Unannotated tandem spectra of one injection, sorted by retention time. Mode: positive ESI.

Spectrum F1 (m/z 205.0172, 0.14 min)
m/z 195.997  6 / 187.070  50 / 183.890  39 / 177.074  8 / 163.997  100 / 163.106  15 / 159.048  22 / 149.039  7 / 144.965  10 / 121.093  11

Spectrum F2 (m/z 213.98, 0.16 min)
m/z 196.207  5 / 195.234  6 / 172.829  100 / 167.836  4 / 158.023  17 / 130.954  4 / 87.895  7

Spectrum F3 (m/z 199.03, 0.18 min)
m/z 181.018  18 / 163.067  7 / 157.964  100 / 156.874  5 / 156.054  7 / 153.086  5 / 128.016  12 / 124.955  6 / 120.964  14 / 114.045  15 / 110.943  16 / 107.006  28 / 100.063  11 / 96.918  37 / 94.936  17 / 92.975  17 / 85.934  6 / 84.982  4 / 84.047  6 / 82.975  38 / 80.955  17 / 71.937  9 / 68.925  12 / 66.987  8

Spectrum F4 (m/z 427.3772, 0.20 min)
m/z 408.786  4 / 385.732  8 / 301.324  9 / 289.172  5 / 287.063  59 / 269.059  100 / 251.119  7 / 128.964  39

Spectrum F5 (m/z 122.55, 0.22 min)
m/z 107.116  8 / 104.863  11 / 103.940  100 / 95.024  30 / 93.977  9 / 89.942  4

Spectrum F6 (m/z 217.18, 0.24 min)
m/z 205.179  7 / 200.003  23 / 199.160  100 / 197.037  8 / 189.002  34 / 188.013  14 / 185.208  47 / 175.914  86 / 174.987  54 / 173.110  33 / 170.928  60 / 161.019  11 / 159.208  5 / 155.013  53 / 144.939  15 / 129.122  18 / 126.933  16 / 123.000  6 / 120.056  8 / 110.985  22 / 101.048  8 / 89.926  11 / 73.018  19

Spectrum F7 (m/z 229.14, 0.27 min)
m/z 210.990  100 / 193.137  9 / 187.856  28 / 186.935  6 / 173.067  6 / 157.029  5 / 146.870  39 / 141.127  5 / 128.937  26 / 82.983  5

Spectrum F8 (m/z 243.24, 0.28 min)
m/z 225.036  22 / 214.913  10 / 201.889  29 / 198.117  100 / 119.066  4

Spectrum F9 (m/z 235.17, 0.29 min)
m/z 217.106  10 / 193.847  37 / 193.038  10 / 188.983  7 / 179.047  100

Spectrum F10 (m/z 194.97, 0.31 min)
m/z 177.056  11 / 167.013  4 / 153.879  100 / 152.975  5 / 134.897  12 / 57.947  4

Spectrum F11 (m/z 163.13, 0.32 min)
m/z 144.967  31 / 139.916  11 / 135.023  8 / 121.861  77 / 120.844  92 / 106.983  100 / 104.980  8 / 100.996  10 / 91.009  33 / 72.934  14

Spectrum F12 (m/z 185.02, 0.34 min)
m/z 168.138  4 / 167.055  37 / 157.037  6 / 149.065  12 / 143.889  100 / 140.906  62 / 139.995  4 / 122.965  5

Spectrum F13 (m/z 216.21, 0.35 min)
m/z 198.908  5 / 197.958  15 / 174.923  100 / 171.078  15 / 170.006  10 / 160.004  6 / 157.921  5 / 145.859  7 / 142.143  7

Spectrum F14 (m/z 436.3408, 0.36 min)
m/z 420.146  12 / 418.890  5 / 395.717  11 / 392.055  100 / 390.952  26

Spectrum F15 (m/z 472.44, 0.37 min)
m/z 453.794  24 / 435.986  11 / 428.911  17 / 427.080  100 / 426.044  7 / 420.888  5 / 407.864  13 / 339.027  8 / 233.873  9

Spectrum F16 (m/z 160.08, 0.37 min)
m/z 143.035  46 / 141.940  100 / 132.117  7 / 118.870  24 / 117.011  25 / 115.894  40 / 114.992  8 / 108.965  4 / 103.026  6 / 100.124  7 / 97.860  57 / 96.957  7 / 83.959  4 / 82.031  7 / 72.044  10

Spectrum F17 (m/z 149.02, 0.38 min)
m/z 131.949  42 / 130.990  100 / 127.944  58 / 121.951  4 / 121.006  94 / 107.924  10 / 106.980  19 / 104.931  8 / 99.990  5 / 92.955  6 / 86.993  7

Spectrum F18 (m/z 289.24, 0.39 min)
m/z 271.215  53 / 248.049  100 / 244.126  9 / 243.156  16 / 220.993  19 / 217.031  6 / 174.965  8 / 171.090  5 / 108.920  5

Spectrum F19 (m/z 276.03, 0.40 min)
m/z 259.132  9 / 257.969  22 / 248.260  6 / 247.120  4 / 245.235  21 / 243.915  5 / 240.026  5 / 238.236  15 / 234.914  100 / 230.955  8 / 229.224  9 / 216.927  9 / 216.041  5 / 204.129  4 / 201.099  8 / 198.104  8 / 196.899  9 / 174.987  5 / 97.048  9

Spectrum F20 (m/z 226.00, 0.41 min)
m/z 208.887  8 / 208.004  25 / 207.060  9 / 184.894  100 / 183.096  7 / 181.993  6 / 174.888  6 / 170.023  9 / 165.986  5 / 155.142  4

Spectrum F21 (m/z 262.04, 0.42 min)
m/z 247.224  15 / 245.268  63 / 243.996  34 / 242.999  20 / 239.171  7 / 232.166  6 / 221.005  100 / 220.116  41 / 219.220  26 / 217.179  35 / 215.207  7 / 205.919  12 / 191.036  7 / 108.994  13

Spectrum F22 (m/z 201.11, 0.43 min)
m/z 182.990  100 / 170.860  6 / 169.216  6 / 165.191  4 / 159.870  86 / 158.935  14 / 155.995  7 / 154.865  8 / 147.106  5 / 128.927  86 / 110.896  11

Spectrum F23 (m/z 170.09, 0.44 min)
m/z 154.821  6 / 153.018  35 / 151.967  100 / 149.992  7 / 143.038  20 / 128.944  14 / 128.064  19 / 127.048  6 / 126.056  6 / 124.146  9 / 114.113  6 / 112.036  9 / 111.114  11 / 109.039  7 / 97.925  10 / 91.907  13 / 84.071  6 / 83.086  7

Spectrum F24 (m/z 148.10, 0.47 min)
m/z 130.881  35 / 129.991  100 / 126.937  28 / 121.140  7 / 119.931  21 / 105.118  11 / 102.925  6 / 102.036  16 / 73.917  12

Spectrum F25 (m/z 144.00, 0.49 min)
m/z 126.914  31 / 125.872  100 / 116.115  14 / 111.109  5 / 102.991  4 / 101.928  18 / 101.003  7 / 99.959  9 / 98.947  6 / 98.065  30 / 87.899  24 / 84.950  18 / 70.935  5 / 59.960  5

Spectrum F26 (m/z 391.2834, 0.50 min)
m/z 375.099  19 / 363.795  14 / 357.831  13 / 355.203  6 / 351.965  35 / 347.210  12 / 346.705  15 / 335.004  48 / 317.111  8 / 309.069  14 / 280.961  87 / 280.037  56 / 267.260  17 / 262.773  51 / 223.131  6 / 212.130  9 / 169.166  11 / 167.117  21 / 150.965  17 / 150.103  77 / 149.024  100

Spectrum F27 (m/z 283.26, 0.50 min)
m/z 265.199  100 / 247.168  33 / 241.921  44 / 241.053  10 / 237.022  7 / 227.103  8 / 223.059  21 / 211.154  7 / 189.000  7 / 169.147  6 / 135.092  7 / 123.163  4 / 121.100  7 / 109.075  9

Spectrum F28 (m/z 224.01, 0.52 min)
m/z 208.073  5 / 207.136  9 / 205.972  9 / 205.001  5 / 182.919  100 / 177.907  30 / 177.102  30 / 164.915  24 / 92.930  4

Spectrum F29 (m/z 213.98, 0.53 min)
m/z 197.038  10 / 196.140  28 / 195.181  24 / 186.202  5 / 172.930  44 / 171.054  100 / 170.115  29 / 167.971  5 / 167.105  7 / 157.948  39 / 153.201  7 / 87.918  12

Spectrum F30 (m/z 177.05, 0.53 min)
m/z 168.061  27 / 159.178  11 / 148.935  100 / 135.837  4

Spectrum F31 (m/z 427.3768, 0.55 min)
m/z 287.086  45 / 268.928  100 / 167.005  5 / 141.028  9 / 128.919  30

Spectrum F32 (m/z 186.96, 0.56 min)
m/z 170.181  16 / 169.022  49 / 166.800  5 / 166.039  8 / 163.922  15 / 159.081  14 / 156.084  4 / 155.079  24 / 142.827  95 / 141.994  4 / 140.978  16 / 140.037  10 / 130.085  21 / 127.069  10 / 125.020  87 / 116.031  5 / 114.850  100 / 100.871  5 / 87.894  43 / 69.982  6

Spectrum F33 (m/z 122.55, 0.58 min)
m/z 113.973  7 / 110.884  31 / 109.955  20 / 105.107  50 / 103.878  100 / 102.064  54 / 96.000  19 / 94.959  9 / 88.034  21 / 80.947  28

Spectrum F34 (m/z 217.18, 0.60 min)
m/z 200.102  5 / 198.974  100 / 189.153  10 / 185.006  20 / 176.976  9 / 175.888  26 / 174.875  25 / 173.204  48 / 172.114  7 / 170.888  24 / 154.967  47 / 147.046  10 / 145.014  42 / 140.005  7 / 130.001  5 / 129.081  15 / 127.106  15 / 121.062  6 / 110.931  11 / 73.037  35

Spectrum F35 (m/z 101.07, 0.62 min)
m/z 83.973  10 / 82.928  100 / 58.980  74

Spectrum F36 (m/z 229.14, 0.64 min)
m/z 211.077  100 / 193.201  9 / 187.875  16 / 186.985  7 / 182.935  10 / 151.002  7 / 146.914  27 / 141.058  6 / 129.019  32

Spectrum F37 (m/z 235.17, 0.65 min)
m/z 218.021  5 / 217.011  10 / 193.975  36 / 192.958  14 / 188.979  5 / 179.063  100

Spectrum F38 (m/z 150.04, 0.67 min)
m/z 131.872  100 / 123.015  17 / 121.958  11 / 109.941  5 / 108.918  7 / 105.866  50 / 103.938  9 / 87.910  14

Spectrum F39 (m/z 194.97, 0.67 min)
m/z 177.021  9 / 167.024  11 / 166.052  11 / 153.918  100 / 137.979  6 / 134.996  10

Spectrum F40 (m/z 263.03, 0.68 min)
m/z 244.949  13 / 234.756  16 / 221.926  8 / 216.943  100

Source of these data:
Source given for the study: sea water
Instrument: TSQ Vantage (Thermo Scientific)
Method: reverse phase LC, TSQ Vantage SRM, ESI
Material: surface seawater
Setting: coastal bay, surface water
Data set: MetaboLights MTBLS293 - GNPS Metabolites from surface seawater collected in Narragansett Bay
